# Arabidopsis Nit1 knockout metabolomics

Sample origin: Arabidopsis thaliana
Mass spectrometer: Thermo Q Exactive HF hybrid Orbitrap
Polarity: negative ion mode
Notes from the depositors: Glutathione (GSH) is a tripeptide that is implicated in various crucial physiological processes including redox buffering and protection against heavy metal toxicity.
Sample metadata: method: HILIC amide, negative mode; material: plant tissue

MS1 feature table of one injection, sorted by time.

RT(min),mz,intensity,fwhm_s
7.72,91.003,1.7e6,3
7.72,132.066,1.1e6,3
7.72,133.007,7.3e5,13
7.73,309.119,9.9e5,4
7.73,103.002,4.7e5,2
7.73,500.142,2.9e5,2
7.74,91.002,2.0e6,14
7.74,217.992,1.9e6,6
7.74,289.018,9.2e5,6
7.74,154.998,8.4e5,3
7.74,260.024,6.8e5,2
7.74,112.987,4.5e5,3
7.74,277.020,3.7e5,3
7.74,259.010,3.2e5,3
7.74,203.067,2.4e5,2
7.75,215.019,5.2e5,3
7.75,295.031,2.5e5,2
7.76,202.035,2.9e6,3
7.76,105.018,1.9e6,11
7.76,175.035,2.7e5,2
7.76,152.995,2.6e5,2
7.77,89.023,1.2e6,2
7.77,75.007,2.9e5,3
7.78,305.045,3.0e6,12
7.78,88.039,1.6e6,1
7.79,119.034,3.2e6,4
7.79,205.035,2.6e6,3
7.79,174.040,1.0e6,2
7.79,349.089,7.9e5,2
7.79,380.084,3.8e5,2
7.80,135.029,1.4e6,2
7.80,101.023,7.8e5,4
7.80,252.055,6.1e5,2
7.81,287.035,2.5e5,2
7.82,261.073,2.8e5,2
7.83,89.023,1.1e6,3
7.83,162.022,5.0e5,2
7.83,409.136,3.3e5,5
7.83,343.125,3.2e5,3
7.83,247.057,2.7e5,2
7.83,314.089,2.7e5,2
7.83,360.115,2.4e5,4
7.83,134.017,3.8e6,4
7.83,135.029,2.7e6,2
7.83,71.013,7.4e5,2
7.85,193.035,4.0e5,3
7.87,175.060,1.8e6,4
7.87,173.008,1.4e6,2
7.87,71.013,8.3e5,2
7.87,111.008,2.4e5,3
7.87,174.040,1.2e6,4
7.87,353.100,4.4e5,2
7.87,506.152,3.8e5,2
7.87,594.169,3.5e5,2
7.87,523.143,3.4e5,3
7.90,337.078,8.5e5,2
7.90,281.088,3.1e5,2
7.90,245.114,3.0e5,2
7.90,101.023,7.3e5,4
7.92,61.987,3.5e6,2
7.94,159.077,8.8e5,3
7.94,144.029,4.9e5,4
7.94,91.058,5.1e5,2
7.94,88.039,3.4e5,2
7.96,207.051,2.7e6,5
7.96,179.001,2.5e6,8
7.96,89.023,2.4e6,5
7.96,163.060,2.3e6,3
7.96,130.050,2.2e6,2
7.96,146.965,1.4e6,6
7.96,252.055,1.4e6,2
7.96,193.071,1.3e6,4
7.96,294.045,1.3e6,3
7.96,174.040,1.2e6,2
7.96,101.023,9.3e5,3
7.96,419.141,8.6e5,7
7.96,227.997,7.2e5,2
7.96,105.018,6.4e5,3
7.96,254.015,4.1e5,5
7.96,117.018,4.0e5,9
7.96,220.007,3.6e5,8
7.96,277.054,3.5e5,8
7.96,345.104,3.3e5,3
7.96,310.018,3.0e5,3
7.96,221.066,2.8e5,2
7.97,147.029,3.2e6,5
7.97,130.050,1.8e6,2
7.97,71.013,1.7e6,5
7.97,287.052,1.6e6,3
7.97,91.058,9.5e5,3
7.97,111.019,5.2e5,3
7.97,154.998,2.7e5,3
7.98,88.039,3.3e6,3
7.98,245.030,4.1e5,9
7.98,213.078,2.9e5,12
7.98,366.068,9.8e5,2
7.98,371.060,2.8e5,2
8.00,91.002,2.1e6,6
8.00,160.061,8.1e5,2
8.00,154.965,3.5e5,2
8.00,89.023,9.8e5,2
8.00,367.107,2.6e5,3
8.04,346.099,3.2e6,2
8.04,283.104,2.8e6,3
8.04,493.178,1.2e6,3
8.04,146.081,9.9e5,3
8.04,341.091,5.9e5,3
8.04,159.077,5.7e5,3
8.04,110.984,4.9e5,1
8.04,251.077,4.5e5,2
8.04,348.087,3.7e5,2
8.04,319.080,3.6e5,2
8.05,329.109,3.5e6,3
8.05,101.023,1.1e6,5
8.05,233.024,2.8e5,3
8.06,128.034,2.0e6,13
8.06,449.152,5.7e5,4
8.06,78.958,5.5e5,2
8.06,183.974,3.8e5,2
8.06,111.008,2.7e5,4
8.07,395.096,2.2e6,2
8.07,302.073,1.9e6,3
8.07,351.070,1.8e6,2
8.07,239.077,1.5e6,3
8.07,225.004,1.3e6,7
8.07,407.096,4.6e5,5
8.07,255.000,4.6e5,7
8.07,419.047,4.5e5,3
8.07,450.155,4.3e5,2
8.07,216.062,3.3e5,2
8.07,535.155,3.0e5,2
8.07,210.910,2.4e5,6
8.08,310.057,1.2e6,3
8.08,266.067,2.8e5,3
8.09,222.978,7.2e5,5
8.11,128.034,1.8e6,2
8.11,291.048,3.1e5,5
8.11,234.044,3.0e5,2
8.11,278.034,2.7e5,2
8.11,78.958,1.4e6,6
8.11,233.078,4.8e5,3
8.11,195.962,4.6e5,7
8.11,252.026,4.2e5,4
8.11,278.052,3.4e5,3
8.11,99.008,2.8e5,11
8.12,295.104,3.2e6,3
8.12,173.092,2.8e6,3
8.12,119.053,2.7e6,2
8.12,129.018,1.5e6,7
8.12,89.023,1.4e6,9
8.12,250.039,1.2e6,7
8.12,132.986,1.1e6,5
8.12,202.035,9.0e5,7
8.12,239.059,6.7e5,3
8.12,72.992,6.6e5,4
8.12,193.035,5.9e5,4
8.12,389.131,5.7e5,4
8.12,419.141,5.6e5,3
8.12,244.960,4.1e5,5
8.12,375.115,3.8e5,4
8.12,345.104,3.5e5,4
8.12,209.078,3.0e5,3
8.12,253.039,3.0e5,4
8.12,358.100,2.8e5,3
8.12,248.023,2.6e5,4
8.12,209.013,2.5e5,3
8.13,133.042,1.1e6,3
8.13,180.059,1.1e6,4
8.13,259.091,8.2e5,3
8.13,204.087,6.0e5,3
8.13,131.034,5.8e5,3
8.13,186.038,3.8e5,6
8.13,72.008,3.4e5,3
8.13,88.987,3.1e5,3
8.13,133.022,3.0e5,4
8.13,85.028,2.8e5,9
8.13,275.065,2.6e5,3
8.13,189.004,2.5e5,2
8.14,74.023,3.5e6,3
8.14,91.002,1.9e6,8
8.14,320.054,7.4e5,2
8.14,321.058,7.3e5,4
8.14,230.043,6.5e5,3
8.14,265.039,6.2e5,5
8.14,395.120,5.7e5,3
8.14,204.051,4.5e5,2
8.14,351.130,3.6e5,3
8.14,203.028,3.3e5,6
8.14,220.065,3.0e5,2
8.15,235.046,2.2e6,4
8.15,160.024,2.1e6,2
8.15,101.023,1.9e6,6
8.15,91.002,1.8e6,2
8.15,370.099,1.2e6,2
8.15,160.061,1.2e6,2
8.15,215.023,7.2e5,2
8.15,269.070,5.5e5,5
8.15,304.034,4.3e5,2
8.15,326.073,4.1e5,2
8.15,319.031,3.8e5,7
8.15,272.018,3.8e5,2
8.15,347.039,3.4e5,4
8.15,203.103,3.2e5,2
8.15,340.089,3.0e5,2
8.15,133.017,1.5e6,3
8.15,243.062,7.9e5,7
8.15,133.020,6.8e5,2
8.15,133.040,4.9e5,5
8.15,286.057,3.8e5,2
8.15,568.084,3.3e5,2
8.15,332.084,2.8e5,2
8.16,205.035,5.0e5,3
8.17,138.970,2.8e6,2
8.17,101.023,1.8e6,3
8.17,94.980,6.0e5,2
8.19,110.984,1.0e6,4
8.19,217.992,6.1e5,7
8.19,265.057,3.6e5,2
8.20,245.030,6.4e5,3
8.21,160.061,3.1e5,1
8.22,132.066,3.4e6,2
8.22,124.006,3.2e6,1
8.22,166.017,2.5e6,2
8.22,231.099,1.4e6,3
8.22,237.007,3.3e5,7
8.22,344.040,3.4e5,3
8.22,159.077,2.5e5,3
8.23,312.095,3.0e6,5
8.23,204.051,3.9e5,3
8.24,160.061,1.9e6,3
8.24,188.056,1.5e6,4
8.24,224.077,7.3e5,5
8.24,375.091,5.1e5,5
8.24,232.046,2.8e5,3
8.25,146.965,1.2e6,6
8.25,300.073,9.1e5,3
8.25,256.083,6.2e5,2
8.25,271.069,5.1e5,3
8.25,122.024,2.8e5,3
8.25,91.002,1.9e6,4
8.25,74.023,1.1e6,1
8.25,250.018,2.4e5,6
8.26,255.055,3.6e6,3
8.26,207.051,2.4e6,2
8.26,402.089,1.8e6,2
8.26,202.035,9.7e5,2
8.26,72.992,7.5e5,2
8.26,220.046,6.1e5,2
8.26,308.992,4.0e5,2
8.26,339.093,3.8e5,3
8.26,154.998,3.7e5,2
8.26,239.059,3.3e5,2
8.26,385.099,3.0e5,2
8.26,308.074,3.0e5,1
8.26,132.592,2.9e5,4
8.26,242.052,2.9e5,2
8.26,291.047,2.8e5,5
8.26,133.436,2.7e5,4
8.26,96.968,2.7e5,4
8.27,193.035,2.8e6,2
8.27,74.023,2.4e6,2
8.27,89.023,2.3e6,2
8.27,128.034,2.2e6,9
8.27,163.060,1.7e6,2
8.27,175.024,1.6e6,3
8.27,237.044,1.2e6,2
8.27,290.088,1.2e6,2
8.27,353.036,1.2e6,6
8.27,163.024,8.8e5,3
8.27,335.026,6.7e5,3
8.27,87.007,6.6e5,5
8.27,175.061,5.8e5,2
8.27,232.931,5.7e5,9
8.27,321.083,5.7e5,7
8.27,254.016,5.6e5,3
8.27,174.040,5.3e5,2
8.27,233.024,4.7e5,2
8.27,103.003,4.4e5,3
8.27,236.089,4.2e5,2
8.27,75.007,3.7e5,2
8.27,229.937,3.3e5,9
8.27,241.081,3.2e5,2
8.27,414.105,3.2e5,2
8.27,219.062,3.0e5,2
8.27,374.095,3.0e5,2
8.27,248.922,2.9e5,3
8.27,376.109,2.9e5,2
8.27,158.045,2.8e5,2
8.27,219.051,2.6e5,2
8.27,131.160,2.4e5,2
8.29,101.024,1.0e6,2
8.29,515.210,9.9e5,2
8.29,245.114,4.1e5,3
8.29,654.213,3.1e5,1
8.29,311.044,2.9e5,2
8.29,220.065,2.6e5,3
8.29,471.076,2.4e5,2
8.30,453.102,1.1e6,5
8.30,133.040,7.4e5,2
8.30,455.102,7.0e5,5
8.30,562.182,3.1e5,2
8.30,513.147,2.5e5,4
8.31,551.184,3.7e6,4
8.31,477.149,2.0e6,3
8.31,533.137,1.4e6,5
8.31,549.168,8.3e5,4
8.31,623.205,7.3e5,3
8.31,515.162,5.7e5,3
8.31,729.232,4.5e5,3
8.31,607.175,4.3e5,3
8.32,491.162,2.3e6,3
8.32,96.778,1.7e6,3
8.32,521.173,1.7e6,4
8.32,281.088,1.3e6,3
8.32,96.780,9.1e5,3
8.32,61.986,7.4e5,3
8.32,101.026,7.4e5,3
8.32,85.277,5.7e5,3
8.32,460.168,4.3e5,3
8.32,101.028,4.2e5,3
8.32,447.136,3.2e5,3
8.32,75.914,3.2e5,3
8.32,505.178,3.1e5,3
8.32,85.279,2.9e5,3
8.32,431.104,4.5e5,4
8.33,187.941,1.8e6,8
8.33,502.179,1.8e6,2
8.33,311.099,9.3e5,2
8.33,663.201,8.3e5,4
8.33,577.163,3.8e5,5
8.33,261.073,2.9e5,3
8.34,160.061,1.9e6,3
8.34,588.156,7.0e5,3
8.34,439.086,3.3e5,7
8.34,604.129,2.6e5,2
8.36,345.083,2.5e6,2
8.36,731.190,6.8e5,2
8.36,389.073,5.4e5,2
8.36,192.069,4.0e5,2
8.36,385.099,3.2e5,3
8.36,91.002,2.1e6,5
8.36,226.039,8.1e5,3
8.38,174.040,1.4e6,2
8.38,218.030,2.6e5,3
8.39,313.114,3.8e6,3
8.39,359.120,2.7e6,3
8.39,538.178,5.9e5,3
8.39,447.136,5.4e5,3
8.39,133.043,3.7e5,4
8.39,349.091,3.4e5,2
8.39,113.023,2.4e5,5
8.40,531.205,8.3e5,2
8.40,146.965,5.9e5,3
8.40,503.210,5.3e5,2
8.40,479.162,4.4e5,3
8.40,274.066,4.1e5,3
8.40,523.189,2.9e5,2
8.40,505.142,2.6e5,3
8.40,217.035,2.5e5,2
8.40,105.018,5.2e5,3
8.40,118.050,4.1e5,2
8.40,171.077,3.1e5,3
8.40,257.076,2.4e5,3
8.41,252.084,3.4e5,4
8.43,146.965,9.6e5,2
8.43,164.038,5.3e5,3
8.43,217.992,5.3e5,3
8.43,337.114,3.9e5,4
8.43,381.104,3.4e5,4
8.43,247.094,3.3e5,5
8.43,250.018,2.5e5,2
8.44,300.057,7.8e5,2
8.44,203.103,7.7e5,3
8.44,230.039,5.4e5,2
8.44,374.094,3.3e5,2
8.44,190.072,3.0e5,2
8.44,332.084,2.7e5,2
8.44,237.062,3.5e6,3
8.44,587.161,7.7e5,2
8.44,319.091,6.7e5,2
8.45,91.002,1.9e6,9
8.45,487.179,5.5e5,5
8.46,146.058,2.9e6,1
8.46,491.094,5.4e5,2
8.46,165.037,5.0e5,4
8.46,145.543,4.3e5,2
8.46,164.071,3.4e5,3
8.46,329.087,2.6e5,4
8.47,61.260,1.5e6,3
8.47,133.041,1.3e6,4
8.47,237.044,1.1e6,5
8.47,133.007,9.9e5,5
8.47,61.261,8.1e5,3
8.47,147.219,7.0e5,3
8.47,142.950,6.9e5,3
8.47,78.958,6.8e5,2
8.47,502.147,6.0e5,3
8.47,213.049,4.7e5,5
8.47,459.184,4.7e5,3
8.47,152.995,4.6e5,1
